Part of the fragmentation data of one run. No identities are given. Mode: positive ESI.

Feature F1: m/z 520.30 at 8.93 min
       m/z  INTENSITY
=====================
   359.028         10
   345.976         10
   344.976         25
   301.059         17
   300.062         29
   299.061        100
   239.095          8
   177.112         12
   175.075         30
   167.070         29
   167.056         33
   149.045         14
   133.086         53
   113.060         14

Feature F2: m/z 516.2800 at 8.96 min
       m/z  INTENSITY
=====================
   501.270          4
   219.102         21
   217.086         20
   201.091         13
   189.091          4
   177.112          8
   175.075         70
   174.063         13
   173.060        100
   171.138          4
   167.070          8
   145.065          3
   133.086         32
   113.060         18

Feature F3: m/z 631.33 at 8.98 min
       m/z  INTENSITY
=====================
   631.330        100
   243.149          7
   242.147         43
   241.143         58
   239.127          4
   198.121         20
   197.117         35
   180.110          7
   179.107         15
   175.076          4
   173.060          7
   152.115          4
   151.112         10
   133.086         16

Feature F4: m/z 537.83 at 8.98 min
       m/z  INTENSITY
=====================
   415.036          9
   359.028         11
   344.976         20
   301.059         20
   300.062         32
   299.061        100
   241.143         18
   239.128         15
   239.095          9
   197.117         14
   167.070         35
   167.056         30
   149.045         12
   133.086         17

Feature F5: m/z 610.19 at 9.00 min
       m/z  INTENSITY
=====================
   355.069         26
   299.061         13
   285.009         20
   241.143         74
   240.131         18
   239.128        100
   239.095         11
   197.117         33
   195.102         22
   179.107         20
   177.091         16
   151.112         12
   149.096         10
   133.086         15

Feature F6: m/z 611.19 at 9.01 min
       m/z  INTENSITY
=====================
   355.070         19
   299.062         11
   285.009         17
   242.147         14
   241.143        100
   240.131         17
   239.128         95
   197.117         43
   195.102         20
   179.107         28
   177.091         16
   151.112         17
   149.096         12
   133.086         15

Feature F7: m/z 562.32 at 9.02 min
       m/z  INTENSITY
=====================
   547.310          5
   219.102         19
   217.086         10
   202.094         15
   201.091        100
   177.112         12
   176.079          8
   175.075         50
   174.063          7
   173.060         40
   167.070          5
   157.065          9
   133.086         50
   129.070          6

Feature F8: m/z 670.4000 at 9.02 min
       m/z  INTENSITY
=====================
   361.027          5
   360.028          5
   359.028          6
   325.166          4
   241.143         78
   240.131         16
   239.128        100
   197.117         41
   195.102         23
   179.107         16
   177.112          4
   177.091         13
   151.112          9
   149.096          8

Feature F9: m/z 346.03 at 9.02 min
       m/z  INTENSITY
=====================
   252.997          3
   251.000          3
   176.989         11
   174.992         29
   133.086          9
    98.985        100
    89.060         13

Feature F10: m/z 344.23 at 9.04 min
       m/z  INTENSITY
=====================
   252.997          3
   251.000          5
   176.989          8
   174.992         38
   133.086          9
    98.985        100
    89.060         13

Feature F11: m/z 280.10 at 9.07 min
       m/z  INTENSITY
=====================
   230.868          3
   226.893          4
   197.011          4
   180.002          7
   179.000        100
   177.005          4
   161.992          3
   160.989         40
   150.027         10
   149.023         95
   136.953         15
   118.943         17
   113.060          6
    90.948          4

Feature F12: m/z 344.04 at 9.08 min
       m/z  INTENSITY
=====================
   252.997          3
   251.000          6
   176.989          8
   174.992         37
   133.086          7
    98.985        100
    89.060         10

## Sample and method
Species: Theonella swinhoei
MS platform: Q Exactive
Material: whole sponge
Strain: yellow chemotype
Dataset: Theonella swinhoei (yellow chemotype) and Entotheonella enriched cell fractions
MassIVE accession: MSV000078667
